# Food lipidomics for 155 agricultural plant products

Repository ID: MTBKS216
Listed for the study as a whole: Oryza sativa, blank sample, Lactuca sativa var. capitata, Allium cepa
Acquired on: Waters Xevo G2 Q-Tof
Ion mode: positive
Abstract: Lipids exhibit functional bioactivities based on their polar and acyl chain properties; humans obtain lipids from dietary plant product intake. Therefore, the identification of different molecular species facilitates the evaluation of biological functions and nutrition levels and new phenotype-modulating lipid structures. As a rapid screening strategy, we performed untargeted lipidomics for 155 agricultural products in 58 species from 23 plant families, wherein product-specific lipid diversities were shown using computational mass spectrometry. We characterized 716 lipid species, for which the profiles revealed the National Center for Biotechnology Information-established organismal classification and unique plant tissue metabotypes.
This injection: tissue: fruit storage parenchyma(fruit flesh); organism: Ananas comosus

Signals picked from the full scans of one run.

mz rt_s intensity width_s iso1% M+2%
427.373 560 6.0e2 6 - -
718.548 560 4.2e2 2 - -
690.512 560 3.0e2 4 - -
1355.371 560 9.2e2 2 - -
190.960 560 7.5e2 2 - -
880.812 560 7.1e2 2 - -
427.379 560 6.2e2 9 - -
933.864 560 4.8e2 3 - -
207.163 560 4.6e2 3 - -
918.857 561 6.0e2 3 - -
1319.234 561 3.3e2 2 - -
934.879 561 3.1e2 3 - -
896.781 561 2.9e2 1 - -
688.486 561 2.8e2 3 - -
1354.386 561 7.2e2 2 - -
910.787 561 4.4e2 2 - -
151.125 561 6.0e2 3 - -
946.833 561 4.9e2 4 - -
1020.888 561 4.0e2 3 - -
199.168 561 3.7e2 1 - -
1034.921 561 2.8e2 2 - -
199.147 561 5.6e2 2 - -
948.866 562 6.2e2 2 - -
1020.911 562 4.7e2 3 - -
936.804 562 4.3e2 3 - -
338.345 562 4.2e2 2 - -
975.873 562 3.2e2 3 - -
190.954 562 7.7e2 1 - -
167.034 562 4.7e2 2 - -
933.893 562 3.7e2 2 - -
188.960 562 9.0e2 9 - -
933.854 562 7.1e2 3 - -
909.808 562 6.4e2 2 - -
139.123 562 6.3e2 2 - -
919.861 562 4.2e2 2 - -
973.901 563 7.3e2 4 - -
1000.903 563 2.6e2 4 - -
933.818 563 4.9e2 2 - -
918.845 563 3.4e2 6 - -
971.895 563 9.3e2 3 - -
171.150 563 5.0e2 3 - -
935.794 563 5.0e2 2 - -
118.088 563 4.1e2 2 - -
952.777 563 2.8e2 1 - -
397.386 564 1.0e3 1 - -
279.157 564 4.5e2 4 - -
942.848 564 4.2e2 3 - -
871.572 564 3.8e2 2 - -
880.820 564 3.8e2 2 - -
958.878 564 3.6e2 7 - -
392.293 564 5.6e2 6 - -
978.879 564 2.9e2 3 - -
1046.931 564 2.8e2 2 - -
878.805 564 5.3e2 3 - -
852.785 564 5.0e2 4 - -
199.177 564 4.0e2 3 - -
718.533 564 3.9e2 6 - -
960.866 564 3.3e2 4 - -
736.712 565 3.3e2 3 - -
879.828 565 4.1e2 2 - -
736.696 565 6.6e2 4 - -
183.148 565 6.3e2 4 - -
1350.346 565 6.2e2 3 - -
722.682 565 4.8e2 2 - -
960.965 565 4.7e2 2 - -
1320.229 565 3.7e2 2 - -
688.487 565 3.1e2 5 - -
716.528 565 2.7e2 3 - -
866.816 566 7.2e2 3 - -
1001.886 566 3.9e2 2 - -
990.942 566 2.8e2 2 - -
301.215 566 5.5e2 8 - -
958.855 566 5.0e2 2 - -
692.525 566 4.3e2 6 - -
279.163 566 3.5e2 3 - -
735.660 566 2.8e2 3 - -
947.852 566 6.1e2 1 - -
735.683 566 2.8e2 2 - -
696.669 566 6.7e2 2 - -
114.095 566 2.8e2 3 - -
824.771 566 2.7e2 2 - -
959.889 567 3.4e2 2 - -
1319.190 567 3.3e2 10 - -
689.490 567 2.7e2 3 - -
151.123 567 5.1e2 2 - -
128.108 567 4.3e2 9 - -
871.788 567 3.5e2 3 - -
207.157 567 3.5e2 3 - -
1352.344 567 2.9e2 2 - -
209.082 567 2.8e2 2 - -
395.368 567 5.8e2 2 - -
190.959 567 7.9e2 5 - -
398.388 567 6.6e2 8 - -
409.380 568 6.4e2 5 23 -
921.645 568 5.4e2 3 51 -
872.820 568 5.0e2 5 - -
198.159 568 4.0e2 2 - -
871.805 568 8.7e2 4 49 -
125.110 568 6.5e2 11 - -
682.648 568 6.2e2 2 - -
171.150 568 4.0e2 6 - -
947.870 568 4.0e2 2 - -
990.920 568 2.8e2 2 - -
723.685 568 2.7e2 5 - -
207.164 569 4.4e2 6 - -
392.288 569 3.7e2 5 - -
906.831 569 3.3e2 3 - -
714.497 569 2.7e2 3 - -
114.091 569 3.9e2 6 - -
956.879 569 2.8e2 4 - -
920.665 570 3.4e2 3 - -
155.114 570 2.8e2 9 - -
1320.207 570 2.7e2 4 - -
1215.145 570 2.7e2 4 - -
315.255 570 3.4e2 3 - -
1465.394 571 9.1e2 6 - -
301.220 571 4.6e2 4 - -
338.342 571 4.5e2 8 - -
695.638 571 4.0e2 3 - -
1434.370 571 2.9e2 4 - -
1503.424 571 4.8e2 5 - -
1425.231 571 2.7e2 7 - -
872.589 572 3.7e2 5 - -
866.824 574 6.1e2 3 - -
1319.216 574 5.4e2 6 46 -
892.818 574 5.4e2 6 - -
1473.433 574 4.7e2 4 - -
1426.199 574 4.0e2 4 - -
1454.392 574 4.0e2 5 - -
139.125 575 6.7e2 3 - -
409.378 575 2.9e2 3 - -
872.551 576 7.0e2 3 - -
450.367 576 2.9e2 2 - -
893.824 576 4.1e2 6 - -
199.173 576 3.2e2 3 - -
207.166 576 2.9e2 3 - -
207.159 577 4.6e2 4 - -
956.838 577 5.0e2 4 - -
183.149 577 4.9e2 3 - -
125.109 577 4.4e2 2 - -
167.038 577 4.3e2 3 - -
1366.409 577 3.8e2 2 - -
1431.381 578 7.1e2 1 - -
121.123 578 3.0e2 3 - -
188.959 578 1.0e3 6 - -
155.121 578 5.3e2 3 - -
1365.429 578 2.9e2 3 - -
956.881 578 5.7e2 2 - -
118.088 578 5.7e2 1 - -
918.862 578 3.0e2 2 - -
1351.371 578 2.9e2 2 - -
171.140 579 3.3e2 2 - -
1430.414 579 4.8e2 2 - -
1471.437 579 2.9e2 3 - -
956.864 580 1.0e3 3 - -
1320.202 580 7.4e2 1 - -
301.221 580 5.1e2 2 - -
697.679 580 2.9e2 2 - -
190.961 580 7.0e2 12 - -
1430.343 580 4.1e2 2 - -
718.547 580 3.1e2 2 34 -
881.857 580 2.9e2 3 - -
111.092 581 5.8e2 2 - -
207.163 581 3.1e2 6 - -
956.848 581 7.0e2 3 - -
171.153 581 5.2e2 5 - -
392.287 581 7.3e2 4 - -
692.523 581 2.9e2 2 - -
958.859 582 5.2e2 2 - -
880.821 582 4.4e2 1 - -
383.367 582 9.8e2 5 - -
1319.205 582 6.5e2 2 - -
716.515 582 5.3e2 2 - -
956.865 582 4.1e2 1 - -
139.121 582 4.0e2 5 - -
696.673 582 3.3e2 4 - -
183.148 582 3.2e2 2 - -
149.931 582 8.9e2 1 - -
845.793 583 6.2e2 2 - -
128.109 583 3.5e2 16 - -
151.124 583 6.8e2 1 - -
844.794 583 5.6e2 2 - -
199.171 583 5.2e2 3 - -
427.383 583 5.4e2 3 - -
169.131 583 5.1e2 2 - -
384.367 583 3.4e2 3 - -
682.653 583 2.8e2 6 - -
1424.408 584 6.6e2 1 - -
392.291 584 5.5e2 3 - -
397.379 584 3.9e2 2 - -
956.872 584 2.7e2 1 - -
171.149 584 6.8e2 4 - -
949.883 584 4.0e2 1 - -
923.805 584 9.2e2 2 - -
880.827 584 8.3e2 4 - -
909.830 584 4.7e2 2 - -
279.161 584 4.6e2 4 - -
924.788 585 3.8e2 1 - -
419.318 585 2.9e2 3 - -
183.104 585 2.7e2 3 - -
156.139 585 3.5e2 3 - -
924.823 585 3.5e2 4 - -
1426.380 585 7.7e2 2 - -
1320.215 585 4.2e2 2 - -
139.126 585 4.0e2 4 - -
1014.679 585 3.0e2 2 - -
383.372 585 5.2e2 1 - -
338.339 586 3.8e2 4 - -
427.378 586 5.0e2 1 - -
155.118 586 4.9e2 1 - -
909.821 586 3.8e2 4 - -
409.389 586 3.1e2 4 - -
907.833 586 9.2e2 1 - -
1428.392 586 4.2e2 2 - -
718.543 586 3.1e2 2 - -
151.122 587 3.3e2 3 - -
188.958 587 7.8e2 5 - -
923.832 587 5.6e2 2 - -
169.140 587 5.5e2 2 - -
183.151 587 5.2e2 5 - -
963.833 587 5.0e2 3 76 -
950.862 587 3.0e2 2 - -
688.489 587 2.8e2 4 - -
1424.384 588 2.9e2 2 - -
1425.363 588 4.8e2 3 - -
908.811 588 3.6e2 4 - -
992.830 588 3.6e2 3 - -
1426.401 588 7.3e2 2 66 -
924.792 588 4.4e2 2 - -
279.156 588 4.0e2 4 - -
976.882 588 3.3e2 2 - -
947.884 588 4.3e2 3 - -
423.403 588 3.5e2 2 - -
911.802 588 3.2e2 2 - -
219.177 589 3.9e2 2 - -
949.883 589 4.7e2 1 - -
114.092 589 4.4e2 2 - -
690.510 589 3.6e2 2 - -
207.159 589 5.7e2 4 - -
301.215 590 6.5e2 5 - -
156.136 590 5.8e2 3 - -
960.880 590 5.4e2 2 - -
392.285 590 5.3e2 3 - -
338.343 590 4.4e2 2 - -
423.397 590 5.2e2 4 - -
183.149 590 4.1e2 3 - -
137.108 590 3.0e2 6 - -
937.809 590 3.0e2 2 67 -
1425.399 591 5.0e2 2 - -
1319.187 591 3.5e2 2 - -
935.877 591 3.1e2 2 - -
959.896 591 3.0e2 8 - -
974.901 591 9.2e2 3 - -
973.881 591 7.1e2 5 - -
958.879 591 5.1e2 6 - -
692.530 591 4.0e2 4 - -
188.965 591 3.2e2 4 - -
118.087 591 3.0e2 5 - -
169.136 591 4.0e2 3 - -
139.124 591 3.5e2 3 - -
392.278 591 3.3e2 3 - -
183.145 591 6.8e2 1 - -
1048.948 591 2.8e2 2 - -
1580.441 592 4.4e2 3 - -
824.770 592 3.2e2 3 - -
1426.404 592 3.2e2 3 - -
1546.448 592 3.9e2 3 - -
169.133 593 8.1e2 4 - -
894.854 593 2.7e2 3 - -
1375.286 594 3.9e2 2 73 -
128.106 594 3.4e2 10 - -
1319.217 595 3.2e2 6 - -
1506.412 596 9.7e2 8 - -
697.669 596 5.2e2 6 - -
427.375 596 5.2e2 6 - -
894.832 596 3.6e2 3 - -
167.032 596 3.5e2 6 - -
959.874 596 2.8e2 5 - -
714.503 597 3.2e2 4 - -
1545.412 598 4.5e2 3 - -
697.654 598 4.3e2 5 - -
858.796 598 6.6e2 4 - -
114.093 598 4.5e2 3 - -
1440.417 598 3.2e2 4 - -
139.120 599 9.2e2 2 - -
279.157 599 4.6e2 1 - -
128.110 599 4.6e2 4 - -
1544.479 599 4.6e2 6 - -
824.758 599 4.3e2 1 - -
167.037 599 3.5e2 3 - -
697.686 599 3.0e2 1 - -
392.273 599 5.6e2 2 - -
118.088 599 5.5e2 1 - -
207.161 599 2.7e2 2 - -
1506.385 600 3.7e2 1 - -
692.513 600 3.3e2 4 - -
392.285 600 4.7e2 9 - -
171.143 600 4.0e2 1 - -
427.374 600 6.3e2 2 43 -
1541.458 600 5.9e2 2 - -
716.531 600 3.1e2 5 - -
1542.412 601 5.6e2 2 - -
142.119 601 3.5e2 2 - -
219.174 601 2.8e2 2 - -
397.384 601 7.3e2 2 - -
1543.389 602 3.9e2 2 - -
714.500 602 2.8e2 3 - -
170.115 602 3.5e2 3 - -
427.390 602 3.1e2 3 - -
958.908 602 3.0e2 2 - -
718.529 602 3.7e2 4 - -
910.807 602 4.8e2 2 - -
688.490 602 3.6e2 2 - -
114.094 603 3.3e2 6 - -
125.109 603 4.0e2 1 - -
155.114 603 2.6e2 3 - -
301.211 604 4.0e2 1 - -
190.955 604 9.7e2 2 - -
114.090 604 3.2e2 4 - -
169.127 604 6.5e2 2 - -
129.103 604 5.5e2 3 - -
125.106 604 5.4e2 2 - -
171.148 604 4.4e2 2 - -
1320.200 604 3.3e2 2 - -
1502.370 605 9.9e2 2 - -
958.876 605 7.1e2 4 - -
151.122 605 6.0e2 2 - -
219.174 605 4.9e2 2 - -
1059.981 605 4.6e2 2 - -
1061.034 605 3.5e2 2 - -
149.933 605 9.2e2 2 - -
1501.394 605 8.2e2 5 - -
241.203 605 5.2e2 2 - -
183.150 605 4.6e2 10 - -
427.366 605 4.1e2 2 - -
305.210 605 3.8e2 2 - -
1499.444 605 5.8e2 3 - -
169.134 605 9.2e2 8 - -
1502.464 605 6.8e2 1 - -
128.103 605 3.9e2 3 - -
183.147 605 3.9e2 2 - -
910.829 606 4.0e2 3 - -
714.512 606 3.6e2 1 - -
279.156 606 3.6e2 4 - -
1149.867 606 3.1e2 5 - -
1500.432 606 4.8e2 3 - -
959.877 606 3.9e2 3 - -
1058.998 607 1.0e3 2 75 -
118.087 607 3.9e2 4 - -
871.579 607 4.0e2 2 - -
1498.398 608 4.2e2 2 - -
167.034 608 5.3e2 3 - -
1058.960 608 3.8e2 3 - -
985.884 608 5.7e2 4 - -
1501.439 608 4.9e2 1 - -
125.105 608 4.4e2 3 - -
219.176 608 2.6e2 3 - -
301.215 608 6.2e2 4 - -
718.554 608 4.7e2 4 - -
125.110 608 4.1e2 2 - -
155.120 608 3.6e2 2 - -
1502.409 608 2.8e2 4 - -
169.131 609 6.7e2 2 - -
984.889 609 7.1e2 2 - -
1500.391 609 6.1e2 2 - -
139.124 609 5.0e2 8 - -
946.882 609 3.3e2 2 - -
984.905 609 7.7e2 4 - -
167.037 609 4.0e2 4 - -
958.892 609 3.3e2 3 - -
688.487 609 3.6e2 2 - -
1499.442 610 2.7e2 2 - -
1025.914 610 4.5e2 2 - -
199.172 610 3.4e2 2 - -
149.933 611 8.7e2 7 - -
151.122 611 4.7e2 3 - -
170.126 611 9.4e2 2 - -
301.215 611 5.3e2 10 - -
128.106 611 5.0e2 7 - -
1500.415 611 3.2e2 3 - -
169.135 612 8.9e2 10 - -
129.106 612 4.9e2 2 - -
171.132 612 3.0e2 2 - -
149.931 612 9.2e2 8 - -
125.110 612 4.0e2 3 - -
114.092 612 3.6e2 3 - -
950.907 612 8.2e2 1 - -
427.372 612 5.7e2 2 - -
155.119 612 5.5e2 1 - -
171.149 612 4.7e2 11 - -
338.340 613 4.7e2 2 - -
279.160 613 3.9e2 3 - -
207.156 613 3.8e2 7 - -
909.859 613 3.5e2 4 - -
199.165 613 2.9e2 3 - -
125.107 614 5.6e2 4 - -
128.111 614 3.3e2 3 - -
908.874 614 3.7e2 4 - -
251.186 614 3.0e2 3 - -
992.875 615 3.9e2 6 89 -
